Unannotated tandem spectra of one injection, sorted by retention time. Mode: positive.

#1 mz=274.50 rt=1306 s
121.0278; 4.40
149.0228; 100.00
150.0263; 14.71
205.0857; 5.53
256.2988; 5.03
270.2770; 5.03

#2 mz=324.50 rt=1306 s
57.0696; 12.38
71.0851; 12.18
81.0690; 6.47
83.0846; 5.80
85.1005; 8.44
95.0850; 10.82
109.1005; 6.09
123.1160; 6.29
239.2358; 38.62
240.2401; 12.71
257.2470; 12.79
313.2723; 75.20
314.2773; 100.00
315.2797; 6.48

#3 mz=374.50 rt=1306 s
149.0232; 9.05
315.2809; 5.07
345.2818; 6.60
353.2673; 100.00
354.2721; 45.31
355.2776; 9.65
357.1562; 4.98
369.2431; 34.94
370.2484; 11.56
371.2426; 6.09

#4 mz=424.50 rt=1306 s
129.0190; 41.36
149.0248; 47.95
150.0611; 59.18
182.0828; 43.16
185.0833; 56.10
366.3035; 49.24
401.2501; 100.00
403.2381; 51.61
407.3380; 48.88
414.3104; 93.70
415.2877; 93.80
416.3129; 77.93
417.3386; 59.52
421.3532; 78.66

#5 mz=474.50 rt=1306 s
188.0706; 30.40
205.0989; 27.10
283.1767; 18.76
341.0183; 39.01
429.0896; 22.74
429.3196; 36.35
445.1257; 34.67
451.3577; 23.54
452.2610; 26.29
459.3069; 52.93
463.3370; 19.53
465.3518; 37.55
469.3382; 100.00
470.3424; 27.10

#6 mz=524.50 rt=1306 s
149.0585; 47.67
167.0690; 35.51
184.0726; 43.01
281.0515; 74.51
282.0497; 22.12
419.3521; 84.17
475.4132; 100.00
476.4165; 40.37
503.3322; 29.06
507.2947; 23.93
508.5811; 22.89
510.3717; 21.62
519.1429; 24.85
522.5895; 36.86

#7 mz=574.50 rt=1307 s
104.1058; 8.99
184.0732; 28.88
531.2839; 6.15
534.3937; 10.01
550.6273; 24.98
551.6275; 12.29
552.4011; 100.00
553.4063; 40.01
554.4024; 7.11
562.3220; 5.67
563.2650; 35.67
564.2695; 15.67
569.4327; 16.52
570.4377; 10.02

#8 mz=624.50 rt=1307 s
355.0693; 69.63
356.0699; 23.72
600.4984; 31.76
603.5352; 24.39
606.4476; 46.97
607.4529; 42.55
609.4548; 44.58
610.1844; 100.00
611.1829; 51.71
611.3598; 29.37
612.1851; 45.00
613.1729; 35.06
614.4799; 31.30
616.3816; 24.30

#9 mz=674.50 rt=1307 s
184.0732; 5.43
313.2735; 8.61
331.2856; 15.11
341.1862; 5.38
348.3102; 10.83
353.2673; 100.00
354.2723; 26.32
369.2443; 12.01
413.3058; 9.18
651.4597; 7.08
651.5386; 8.91
663.4480; 22.78
664.4514; 10.25
665.4427; 7.28

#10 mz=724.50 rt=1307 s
184.0726; 100.00
185.0760; 13.40
682.4550; 5.50
701.4080; 7.34
703.5718; 43.60
704.5783; 23.90
705.5864; 18.81
706.5164; 19.48
707.5016; 46.34
708.5063; 20.21
709.4990; 14.44
718.5811; 5.80
719.5634; 6.84
722.5439; 4.90

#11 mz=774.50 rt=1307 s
184.0723; 62.06
185.0755; 8.57
756.5527; 31.76
757.5554; 21.34
758.5661; 21.42
759.5823; 11.67
760.5838; 100.00
761.5878; 52.59
762.5930; 16.80
767.5451; 24.44
768.5667; 25.95
769.5693; 15.44
770.5521; 13.20
772.5728; 10.00

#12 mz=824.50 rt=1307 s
184.0729; 27.25
804.5544; 11.15
805.5590; 7.94
806.5704; 100.00
807.5753; 67.82
808.5788; 26.54
809.5823; 8.73
810.6002; 31.69
811.6107; 19.35
812.6148; 11.98
818.5108; 7.96
820.5291; 29.52
821.5295; 15.48
822.5366; 12.18

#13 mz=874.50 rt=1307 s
599.5042; 100.00
600.5007; 53.81
627.5278; 29.52
798.5443; 43.04
850.5543; 54.35
851.5681; 46.44
856.5126; 36.35
858.5201; 30.42
859.5327; 34.99
868.5045; 33.03
869.5479; 30.27
870.5482; 28.83
872.5309; 49.24
874.4872; 55.86

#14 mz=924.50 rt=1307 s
625.5246; 61.40
626.5349; 38.09
627.5312; 74.04
844.5264; 100.00
845.5443; 45.20
901.5187; 52.14
902.4849; 47.60
903.4972; 50.49
907.5351; 45.20
909.5661; 57.20
911.4425; 40.29
918.4609; 66.92
919.4775; 75.69
924.5021; 93.70

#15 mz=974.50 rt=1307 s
767.5393; 50.83
820.5371; 50.00
844.5342; 95.26
845.5263; 37.65
954.4175; 35.23
956.1653; 36.91
957.5847; 37.04
961.4544; 92.09
962.4606; 58.59
963.4789; 100.00
964.4855; 69.14
965.4694; 55.08
966.4476; 41.11
971.4162; 47.83

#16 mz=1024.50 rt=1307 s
590.3531; 90.09
798.5398; 67.43
799.5625; 76.66
820.5384; 98.34
821.5490; 73.44
824.5460; 62.65
844.5261; 100.00
845.5219; 72.95
963.4752; 59.47
1006.3499; 73.10
1010.3926; 96.58
1019.4180; 67.48
1021.4477; 97.22
1022.6588; 65.67

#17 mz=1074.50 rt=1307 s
590.3535; 35.69
767.5556; 36.89
798.5394; 42.82
820.5164; 54.30
821.5406; 47.51
824.5516; 50.24
844.5223; 100.00
845.5303; 55.22
1052.7583; 44.60
1054.3434; 44.43
1062.6632; 57.18
1067.3057; 41.72
1067.6392; 44.82
1069.3187; 38.75

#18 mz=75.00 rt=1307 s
53.0010; 14.66
53.0369; 6.16
59.0488; 100.00
60.0473; 13.77
61.0333; 16.80
69.0432; 9.85
70.0645; 6.50

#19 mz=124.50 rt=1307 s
58.0654; 50.98
59.0495; 89.70
59.0737; 20.31
65.0401; 42.33
70.0675; 19.23
73.0635; 20.95
77.0395; 16.67
93.0682; 15.09
106.0660; 21.24
108.0803; 17.98
109.0109; 15.16
118.0875; 100.00
121.0306; 24.00
122.0973; 25.29

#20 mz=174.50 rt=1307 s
57.0704; 9.58
93.0670; 9.59
102.0919; 15.43
118.0855; 8.49
135.0455; 8.53
135.1011; 10.44
149.0235; 48.24
156.0813; 12.41
158.1552; 100.00
159.1589; 18.82
162.1230; 9.02
163.0428; 10.89
170.0974; 14.20
171.1062; 8.65

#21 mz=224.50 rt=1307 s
67.0550; 19.36
95.0855; 13.87
105.0689; 11.87
119.0863; 14.34
129.0699; 13.49
145.0995; 12.72
149.0237; 85.25
159.0669; 18.93
177.1251; 19.63
205.1591; 100.00
209.1577; 12.19
217.1091; 15.91
219.1765; 29.25
220.1821; 30.10

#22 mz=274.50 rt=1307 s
57.0689; 4.95
149.0220; 100.00
150.0244; 12.74
205.0863; 5.87
256.2991; 7.46
263.2372; 5.00
270.2790; 5.32

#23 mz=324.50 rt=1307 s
57.0689; 19.47
71.0846; 20.24
81.0691; 11.31
85.1004; 14.73
95.0847; 21.25
109.1002; 12.42
123.1160; 11.33
239.2355; 56.10
240.2396; 20.90
257.2478; 21.96
312.3615; 12.07
313.2721; 100.00
314.2772; 93.21
315.2779; 12.95

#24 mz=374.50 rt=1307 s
149.0245; 10.56
315.2854; 4.15
345.2799; 15.78
353.2669; 100.00
354.2737; 43.63
355.2715; 7.39
369.2434; 33.18
370.2469; 9.48
371.2409; 5.23

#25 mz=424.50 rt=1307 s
129.0162; 48.73
149.0254; 40.58
150.0577; 84.33
185.0791; 69.58
385.3026; 40.58
401.2440; 100.00
407.3321; 41.82
414.3025; 99.61
415.2911; 90.23
416.2956; 52.69
417.3366; 73.49
419.3156; 47.09
421.3430; 75.83
422.3589; 36.94

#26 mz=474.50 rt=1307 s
188.0711; 62.35
205.0965; 37.01
341.0188; 70.75
419.3556; 32.96
429.0857; 37.94
429.3173; 60.60
445.1163; 55.27
451.3432; 35.35
454.3264; 30.74
455.3397; 38.38
459.3110; 69.78
465.3661; 45.41
469.3357; 100.00
470.3330; 35.52

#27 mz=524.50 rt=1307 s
149.0588; 55.34
167.0692; 44.63
184.0723; 44.49
281.0511; 81.35
415.0352; 22.50
419.3526; 76.28
475.4115; 100.00
476.4183; 33.63
503.1044; 25.14
503.3277; 41.49
507.3018; 32.60
519.1434; 25.03
520.3323; 22.80
522.5913; 47.91

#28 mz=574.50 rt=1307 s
104.1066; 8.67
184.0734; 30.32
531.2879; 6.20
534.3918; 9.00
550.6295; 25.85
551.6295; 7.65
552.4030; 100.00
553.4050; 40.60
554.4061; 11.49
562.3200; 7.06
563.2657; 44.73
564.2679; 19.95
569.4307; 19.87
570.4427; 10.14

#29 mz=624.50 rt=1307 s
355.0717; 77.44
356.0724; 25.66
600.5132; 24.06
601.5035; 33.94
603.5427; 24.85
606.4514; 58.50
607.4410; 43.36
609.4632; 45.26
610.1901; 100.00
611.1810; 62.16
611.3665; 28.76
612.1781; 35.55
613.1873; 25.00
614.4961; 24.30

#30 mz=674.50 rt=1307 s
184.0751; 5.98
313.2761; 14.66
331.2863; 27.00
332.2864; 7.30
348.3113; 14.44
353.2672; 100.00
354.2718; 28.05
369.2410; 23.91
413.3079; 7.18
651.4662; 8.13
651.5360; 7.21
663.4523; 24.51
664.4567; 10.35
665.4505; 7.91

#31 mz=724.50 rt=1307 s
184.0722; 100.00
185.0752; 11.93
682.4464; 7.64
701.4059; 14.32
702.4067; 7.09
703.5715; 46.24
704.5751; 26.49
705.5809; 19.06
706.5024; 22.71
707.5005; 47.19
708.5026; 22.96
709.4978; 11.21
718.5755; 6.02
719.5786; 6.97

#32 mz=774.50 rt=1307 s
184.0708; 57.71
739.4622; 9.83
756.5461; 34.42
757.5513; 17.13
758.5646; 20.79
759.5712; 9.86
760.5805; 100.00
761.5840; 53.08
762.5878; 19.26
767.5443; 23.19
768.5612; 22.96
769.5556; 21.25
770.5538; 15.08
772.5602; 12.21

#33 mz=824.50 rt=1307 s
184.0738; 27.59
785.4551; 6.75
804.5514; 10.52
805.5648; 8.23
806.5725; 100.00
807.5750; 62.40
808.5805; 24.66
809.5807; 8.87
810.6052; 27.39
811.6172; 18.30
812.6219; 12.49
820.5297; 30.05
821.5331; 14.92
822.5374; 12.37

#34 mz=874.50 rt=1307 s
575.5054; 28.25
599.5077; 100.00
600.5093; 49.88
625.5203; 29.64
627.5392; 32.30
820.5316; 25.20
850.5804; 50.10
851.5719; 31.32
857.5168; 26.34
859.5236; 33.06
860.5398; 20.70
869.5672; 26.78
870.5415; 25.66
872.5551; 21.13

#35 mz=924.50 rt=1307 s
625.5198; 95.82
626.5231; 34.12
627.5352; 82.52
844.5215; 69.23
901.5273; 48.03
902.4866; 100.00
903.4982; 32.92
907.5294; 46.31
909.5567; 41.08
911.4492; 50.00
918.4684; 44.65
919.4656; 54.95
920.4536; 61.48
924.4985; 61.63

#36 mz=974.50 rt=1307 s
820.5247; 53.17
824.5554; 23.93
844.5170; 89.99
845.5277; 34.45
846.5217; 24.24
848.5587; 31.30
960.4839; 27.78
961.4592; 79.54
962.4491; 42.21
963.4656; 100.00
964.4742; 36.13
965.4561; 48.46
967.5170; 33.42
972.4501; 38.01

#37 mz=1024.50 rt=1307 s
590.3596; 94.87
767.5491; 73.14
798.5573; 90.82
799.5491; 56.74
820.5339; 88.77
844.5377; 100.00
846.5342; 58.30
1004.4687; 57.81
1010.3658; 54.54
1013.4384; 54.44
1014.3705; 72.61
1015.4454; 82.08
1016.6743; 80.27
1021.4366; 55.22

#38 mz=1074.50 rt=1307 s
798.5425; 90.43
820.5272; 66.31
844.5245; 100.00
845.5380; 55.03
846.5323; 65.58
935.4379; 48.80
1051.5361; 51.90
1052.3590; 67.19
1066.3766; 58.25
1067.3346; 65.38
1068.3590; 48.36
1069.3540; 90.82
1070.3198; 61.72
1072.3195; 54.10

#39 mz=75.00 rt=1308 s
53.0037; 11.57
53.0400; 8.67
59.0505; 100.00
60.0459; 10.87
61.0309; 10.25
69.0470; 8.86

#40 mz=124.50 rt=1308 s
58.0667; 41.53
59.0505; 100.00
59.0739; 21.64
65.0391; 40.60
70.0678; 13.43
73.0660; 18.87
77.0388; 16.74
78.0366; 14.17
93.0626; 14.00
109.0103; 16.75
118.0886; 84.08
119.0906; 13.79
121.0304; 20.97
122.0940; 16.04

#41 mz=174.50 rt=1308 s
57.0693; 9.61
93.0683; 12.08
102.0897; 17.31
135.0440; 11.52
139.1084; 9.52
149.0226; 31.40
156.0873; 14.01
157.0854; 11.12
158.0988; 12.27
158.1537; 100.00
159.1557; 18.09
163.0376; 16.36
163.1241; 10.30
170.0939; 18.71

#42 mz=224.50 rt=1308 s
131.0854; 13.37
133.1005; 18.26
145.1011; 14.11
149.0244; 100.00
155.0729; 15.06
159.0663; 22.44
177.0561; 14.07
179.1104; 13.07
205.1606; 63.72
209.1577; 13.68
217.1064; 17.22
219.1722; 33.08
220.1828; 27.44
222.1507; 15.65

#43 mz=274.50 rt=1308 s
149.0225; 100.00
150.0254; 11.11
205.0850; 7.91
256.2975; 7.38
257.2465; 4.23
263.2349; 5.98
270.2772; 4.53

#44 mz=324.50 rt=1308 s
57.0707; 17.57
71.0864; 18.98
81.0712; 10.71
83.0866; 10.08
85.1024; 14.06
95.0869; 21.14
109.1030; 12.35
123.1181; 12.55
239.2390; 53.66
240.2437; 21.97
257.2503; 27.03
313.2754; 100.00
314.2792; 85.35
315.2830; 12.89

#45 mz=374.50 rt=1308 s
149.0246; 5.70
315.2837; 7.15
333.2924; 4.42
345.2835; 10.01
353.2687; 100.00
354.2725; 53.56
355.2728; 7.90
369.2426; 43.02
370.2468; 15.69
371.2448; 6.64

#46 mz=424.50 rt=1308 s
133.0309; 22.20
149.0225; 40.82
150.0561; 79.49
185.0821; 31.79
185.1176; 67.53
239.1487; 22.80
401.2493; 62.06
403.3261; 30.76
411.3203; 36.45
414.2987; 100.00
415.2827; 38.70
416.3113; 25.81
418.3451; 22.73
421.3534; 26.00

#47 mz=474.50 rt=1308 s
188.0684; 44.31
341.0170; 72.85
395.3517; 24.89
429.0914; 33.11
429.3256; 36.84
445.1197; 64.89
446.1229; 24.74
451.3552; 25.78
452.2731; 26.17
454.3527; 30.49
459.3015; 39.82
464.3516; 27.76
466.3519; 27.42
469.3340; 100.00

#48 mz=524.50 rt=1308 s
147.0686; 24.15
149.0586; 46.39
184.0722; 44.97
281.0509; 100.00
419.3512; 74.35
475.4164; 86.48
476.4193; 26.97
503.3277; 25.30
506.3484; 26.80
507.3060; 35.72
510.3696; 23.95
519.1553; 30.15
520.3425; 23.94
522.5890; 48.82

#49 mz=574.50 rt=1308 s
104.1083; 10.07
184.0750; 29.49
531.2869; 8.57
534.3940; 10.57
550.6308; 30.35
551.6323; 13.29
552.4040; 100.00
553.4077; 41.06
554.4084; 13.64
562.3293; 11.30
563.2692; 60.35
564.2713; 22.34
569.4279; 19.93
570.4373; 14.09

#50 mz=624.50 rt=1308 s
355.0738; 57.96
356.0689; 23.12
600.5024; 31.88
603.5399; 37.60
605.4181; 38.13
606.4448; 48.71
607.4550; 33.37
610.1856; 100.00
611.1824; 52.54
612.1876; 33.94
614.4691; 32.57
616.3879; 24.26
620.4257; 28.86
621.4180; 32.89

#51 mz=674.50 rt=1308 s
313.2778; 16.88
331.2869; 30.42
332.2901; 7.38
348.3120; 18.64
353.2688; 100.00
354.2736; 22.03
369.2433; 28.52
370.2436; 7.57
413.3124; 5.89
651.4698; 5.55
651.5335; 10.41
663.4500; 15.16
664.4570; 7.95
665.4434; 4.88

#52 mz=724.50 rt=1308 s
184.0741; 100.00
185.0775; 14.34
701.4103; 9.22
703.5753; 46.31
704.5792; 24.80
705.5859; 21.41
706.5110; 16.64
706.5863; 6.25
707.5115; 47.75
708.5070; 25.39
709.5051; 13.79
717.5853; 9.79
718.5760; 5.90
719.5691; 7.67

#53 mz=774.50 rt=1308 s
184.0738; 59.72
185.0774; 9.80
756.5577; 34.13
757.5597; 17.10
758.5684; 20.35
759.5737; 10.51
760.5869; 100.00
761.5909; 51.32
762.5938; 14.71
767.5523; 24.07
768.5650; 24.44
769.5673; 17.15
770.5675; 17.93
772.5685; 11.56

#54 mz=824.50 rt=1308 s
184.0742; 28.56
804.5582; 10.06
805.5569; 7.88
806.5711; 100.00
807.5755; 56.79
808.5812; 24.13
809.5765; 8.54
810.5989; 25.20
811.6100; 19.73
812.6157; 12.95
818.5052; 6.22
820.5280; 25.88
821.5311; 13.81
822.5399; 10.51

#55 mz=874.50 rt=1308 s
575.5040; 31.86
599.5057; 100.00
600.5032; 64.31
603.5362; 30.62
627.5243; 33.79
798.5381; 29.05
850.5593; 44.80
851.5781; 40.06
859.5444; 42.02
860.5288; 31.45
869.5616; 28.69
870.5394; 43.31
872.5156; 63.48
874.4927; 32.03

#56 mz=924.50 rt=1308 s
625.5184; 89.71
627.5370; 87.02
844.5210; 100.00
845.5278; 45.86
901.5053; 54.29
902.4991; 88.52
903.4833; 41.61
909.5328; 48.06
911.4568; 42.77
918.4691; 50.22
919.4698; 75.69
920.4648; 49.81
921.4747; 47.28
924.5011; 73.83

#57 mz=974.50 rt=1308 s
767.5522; 25.66
798.5505; 27.73
820.5215; 53.71
821.5347; 23.95
822.5414; 21.33
824.5598; 30.71
844.5283; 92.63
954.4177; 21.26
961.4587; 74.17
962.4469; 36.55
963.4778; 100.00
964.4771; 41.11
965.4740; 31.01
966.4824; 24.22

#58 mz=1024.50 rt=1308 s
767.5574; 59.42
798.5461; 76.76
820.5214; 95.70
844.5255; 90.87
845.5383; 58.84
935.4495; 50.88
945.5116; 47.88
961.4611; 46.73
1006.4160; 50.98
1009.3730; 51.32
1011.3712; 48.12
1012.4990; 59.57
1021.3856; 68.02
1022.7504; 100.00

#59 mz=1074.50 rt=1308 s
590.3514; 78.47
591.3568; 55.18
767.5552; 66.65
768.5648; 59.13
798.5460; 73.83
820.5222; 63.04
844.5154; 100.00
845.5229; 67.82
947.5119; 52.93
1059.6154; 48.85
1068.3313; 58.20
1068.6526; 53.52
1069.3606; 47.24
1071.3400; 47.27

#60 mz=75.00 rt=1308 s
53.0023; 16.32
53.0391; 9.11
55.0549; 6.48
58.0676; 5.02
59.0500; 100.00
60.0504; 12.04
61.0294; 11.70
65.0415; 4.52
69.0469; 10.89
70.0630; 4.96

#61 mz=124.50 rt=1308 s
58.0656; 41.02
59.0502; 100.00
59.0724; 19.26
65.0393; 39.53
70.0653; 12.87
72.0813; 13.50
73.0654; 23.35
79.0540; 14.65
107.0741; 13.54
108.0763; 17.05
118.0880; 90.09
121.0305; 31.93
121.0879; 17.93
122.0960; 20.01

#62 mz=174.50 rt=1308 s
57.0703; 12.08
93.0614; 11.86
102.0897; 17.76
115.0532; 10.04
121.0289; 8.91
135.0418; 12.28
149.0225; 36.60
152.1449; 9.13
158.0987; 11.67
158.1536; 100.00
163.1278; 9.38
169.1272; 7.97
171.1038; 11.94
172.1046; 12.89

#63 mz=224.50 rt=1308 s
81.0698; 19.26
95.0859; 20.59
141.0042; 21.11
149.0230; 100.00
155.0946; 18.10
159.0653; 37.50
179.0902; 20.56
205.1605; 80.18
206.1643; 22.14
207.1613; 23.57
217.1099; 24.77
219.1789; 29.88
220.1883; 44.09
221.1943; 22.25

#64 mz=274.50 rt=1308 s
149.0233; 100.00
150.0262; 9.05
205.0882; 5.78
263.2376; 4.47
270.2781; 5.24

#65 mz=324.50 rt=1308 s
57.0708; 21.85
71.0866; 30.00
81.0711; 18.01
83.0870; 16.43
85.1021; 24.15
95.0865; 33.11
109.1030; 21.45
123.1186; 18.35
239.2395; 57.67
240.2440; 28.30
257.2513; 33.03
313.2762; 100.00
314.2804; 91.75
315.2841; 15.67

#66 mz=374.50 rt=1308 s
149.0249; 6.87
315.2827; 6.63
345.2804; 9.01
353.2672; 100.00
354.2720; 48.54
355.2733; 10.80
356.2378; 5.11
369.2405; 44.51
370.2467; 14.77
371.2409; 8.35

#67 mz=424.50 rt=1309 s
129.0190; 38.26
149.0245; 37.30
150.0589; 94.43
185.0826; 32.50
185.1192; 39.53
366.3010; 42.53
401.2485; 73.14
405.3506; 26.88
407.3393; 34.18
409.2717; 29.76
414.3038; 100.00
415.2964; 57.86
416.2923; 35.28
421.3552; 57.57

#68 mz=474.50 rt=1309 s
188.0701; 49.34
205.0964; 35.06
341.0172; 79.69
429.0833; 47.31
429.3244; 59.08
445.1195; 80.18
446.1215; 33.76
447.1202; 38.79
452.2603; 38.55
455.3774; 40.38
459.3121; 56.84
465.3690; 60.06
469.3305; 100.00
470.3537; 45.14

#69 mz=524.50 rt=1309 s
149.0620; 65.03
167.0725; 31.40
184.0759; 48.60
281.0567; 95.06
419.3577; 82.99
475.4169; 100.00
476.4210; 35.06
503.3275; 40.89
505.3395; 30.33
506.3560; 32.08
507.3177; 43.13
508.5826; 28.89
519.1554; 29.52
522.6022; 38.53

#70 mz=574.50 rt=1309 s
104.1084; 9.39
184.0754; 30.83
531.2924; 8.92
534.3932; 9.88
550.6310; 25.90
551.6343; 16.11
552.4048; 100.00
553.4102; 36.52
554.4060; 14.06
562.3307; 8.34
563.2692; 61.38
564.2745; 27.49
569.4357; 26.98
570.4425; 14.18

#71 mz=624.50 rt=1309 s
355.0697; 66.06
600.5068; 45.02
603.5309; 54.35
605.4118; 30.64
606.4445; 47.09
607.4482; 39.26
609.4575; 51.22
610.1827; 100.00
611.1821; 47.78
611.3577; 33.25
612.1836; 60.84
616.3845; 36.35
617.4543; 27.73
621.4086; 36.87

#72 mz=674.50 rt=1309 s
313.2705; 12.01
331.2833; 26.54
332.2858; 7.27
341.1858; 4.41
348.3114; 15.03
353.2661; 100.00
354.2712; 29.05
369.2404; 20.09
413.3036; 4.85
651.4592; 5.06
651.5225; 6.38
663.4473; 16.16
664.4534; 9.28
665.4464; 6.67

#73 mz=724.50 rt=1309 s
184.0750; 100.00
185.0782; 10.52
701.4101; 14.39
702.4099; 8.80
703.5793; 48.93
704.5797; 28.71
705.5824; 17.30
706.5193; 20.68
707.5090; 52.59
708.5119; 24.05
709.5083; 15.69
717.5726; 8.61
719.5620; 7.59
722.5255; 7.26

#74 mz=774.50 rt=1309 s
184.0744; 64.31
185.0774; 9.19
756.5610; 33.84
757.5628; 16.70
758.5711; 21.18
759.5726; 10.71
760.5908; 100.00
761.5949; 50.98
762.5959; 17.52
767.5546; 26.68
768.5670; 26.59
769.5699; 20.12
770.5481; 15.11
772.5667; 10.35

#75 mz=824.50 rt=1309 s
184.0748; 27.83
761.4576; 7.54
785.4594; 10.41
804.5592; 12.13
806.5731; 100.00
807.5774; 61.77
808.5826; 26.07
809.5883; 8.49
810.6066; 30.79
811.6151; 19.98
812.6186; 13.09
820.5302; 41.31
821.5359; 22.95
822.5407; 16.53

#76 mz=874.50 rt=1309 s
575.5006; 41.38
599.5061; 100.00
600.5041; 53.17
798.5413; 32.40
820.5132; 46.14
850.5637; 51.46
851.5660; 46.29
856.5251; 35.52
859.5288; 42.43
860.5400; 35.38
869.5518; 47.53
870.5436; 32.20
872.5383; 42.97
874.4891; 44.73

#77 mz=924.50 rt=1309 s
625.5182; 51.62
844.5310; 100.00
902.4984; 73.06
903.5150; 55.11
904.4929; 56.59
905.4867; 49.44
907.5424; 54.80
909.5431; 46.54
911.4477; 62.41
918.4424; 58.85
919.4557; 55.01
920.4695; 57.12
921.4758; 46.58
924.5133; 75.67

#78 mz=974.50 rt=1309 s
820.5300; 40.16
824.5542; 24.26
828.5510; 24.19
844.5262; 67.72
845.5267; 59.67
954.4056; 36.30
956.4209; 26.66
961.4542; 87.84
962.4568; 39.04
963.4631; 100.00
964.4899; 59.33
965.4943; 42.94
966.5882; 24.29
972.4693; 31.40

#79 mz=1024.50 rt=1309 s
369.2437; 47.68
768.5483; 52.78
798.5617; 73.88
820.5289; 87.50
821.5394; 72.80
824.5876; 47.17
844.5406; 100.00
1008.3416; 68.60
1010.5671; 48.19
1011.3703; 52.44
1017.4092; 56.74
1018.4083; 56.59
1020.4365; 62.89
1021.3848; 61.08

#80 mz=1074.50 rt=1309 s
798.5478; 100.00
820.5382; 62.06
844.5397; 91.50
845.5037; 49.37
935.4462; 40.92
1056.6473; 41.87
1058.6177; 39.97
1060.2924; 46.66
1061.6936; 40.01
1063.3090; 52.00
1067.3240; 60.35
1067.6349; 47.00
1069.3212; 53.71
1070.3190; 43.77

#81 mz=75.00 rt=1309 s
53.0025; 12.77
59.0499; 100.00
60.0477; 13.05
61.0323; 14.94
69.0463; 12.74
70.0651; 4.69
72.0809; 4.78

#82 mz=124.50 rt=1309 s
58.0657; 35.96
59.0490; 89.60
59.0733; 15.55
65.0378; 52.49
70.0644; 21.22
72.0825; 14.93
73.0658; 19.43
77.0387; 18.59
91.0554; 14.31
93.0547; 15.38
108.0795; 15.00
118.0856; 100.00
121.0298; 26.66
122.0942; 24.45

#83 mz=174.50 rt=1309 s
79.0534; 12.99
93.0603; 13.54
102.0887; 20.57
105.0660; 16.53
120.0776; 13.04
135.0434; 14.15
135.1016; 15.94
143.0726; 13.82
149.0232; 38.16
158.0973; 18.31
158.1529; 100.00
159.1573; 13.88
163.1222; 12.45
170.0959; 13.51

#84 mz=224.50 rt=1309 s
57.0706; 20.54
95.0852; 18.27
119.0852; 19.60
145.0991; 20.30
149.0237; 100.00
159.0672; 37.48
177.0585; 22.34
201.1222; 20.34
205.1576; 87.21
206.1613; 17.94
215.1046; 21.56
217.1112; 24.74
219.1750; 25.46
220.1789; 31.32

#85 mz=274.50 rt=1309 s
149.0247; 100.00
150.0276; 13.92
205.0874; 8.29
256.3035; 6.75
263.2383; 4.29
270.2839; 6.65

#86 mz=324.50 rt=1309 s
57.0704; 14.56
71.0860; 17.53
81.0702; 11.24
83.0857; 9.56
85.1018; 13.82
95.0863; 19.27
109.1016; 12.63
123.1174; 10.61
239.2380; 42.80
240.2424; 15.69
257.2502; 22.81
313.2744; 71.97
314.2779; 100.00
315.2823; 10.33

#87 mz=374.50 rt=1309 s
149.0217; 7.09
315.2806; 8.70
345.2797; 7.01
353.2661; 100.00
354.2715; 53.17
355.2751; 9.77
369.2406; 48.97
370.2444; 22.39
371.2434; 8.24

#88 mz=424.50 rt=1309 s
149.0239; 44.80
150.0592; 100.00
185.1195; 39.40
366.2980; 47.53
401.2520; 61.57
403.3279; 39.92
407.3385; 54.79
414.3052; 93.85
415.3112; 65.33
416.2911; 34.99
417.3351; 35.01
419.3339; 29.61
420.3243; 34.89
421.3544; 37.06

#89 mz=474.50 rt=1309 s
149.0592; 33.18
188.0722; 49.78
341.0205; 89.16
395.3542; 36.45
419.3578; 44.97
429.0935; 45.63
429.3257; 58.30
445.1232; 59.42
454.3884; 33.18
459.3154; 51.07
463.3329; 43.21
467.3326; 33.57
469.3235; 100.00
470.3360; 37.16

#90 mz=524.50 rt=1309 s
147.0726; 32.02
149.0608; 55.18
167.0724; 30.52
184.0741; 55.37
281.0528; 85.85
419.3521; 100.00
420.3571; 25.93
475.4163; 93.80
476.4152; 35.08
503.3252; 34.76
505.3314; 29.88
507.3139; 35.16
522.3596; 24.96
522.5945; 44.63

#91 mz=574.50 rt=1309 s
104.1085; 11.05
184.0744; 31.40
534.3922; 8.51
550.6296; 31.98
551.6302; 20.94
552.4055; 100.00
553.4103; 44.63
554.4162; 8.87
562.3299; 11.32
563.2684; 64.45
564.2720; 32.10
569.4384; 27.76
570.4402; 14.56
571.4449; 6.96

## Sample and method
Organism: Homo sapiens
Acquired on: TripleTOF 5600+
Method: SWATH positive mode
Material: serum
Clinical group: NASH without carcinoma
Title: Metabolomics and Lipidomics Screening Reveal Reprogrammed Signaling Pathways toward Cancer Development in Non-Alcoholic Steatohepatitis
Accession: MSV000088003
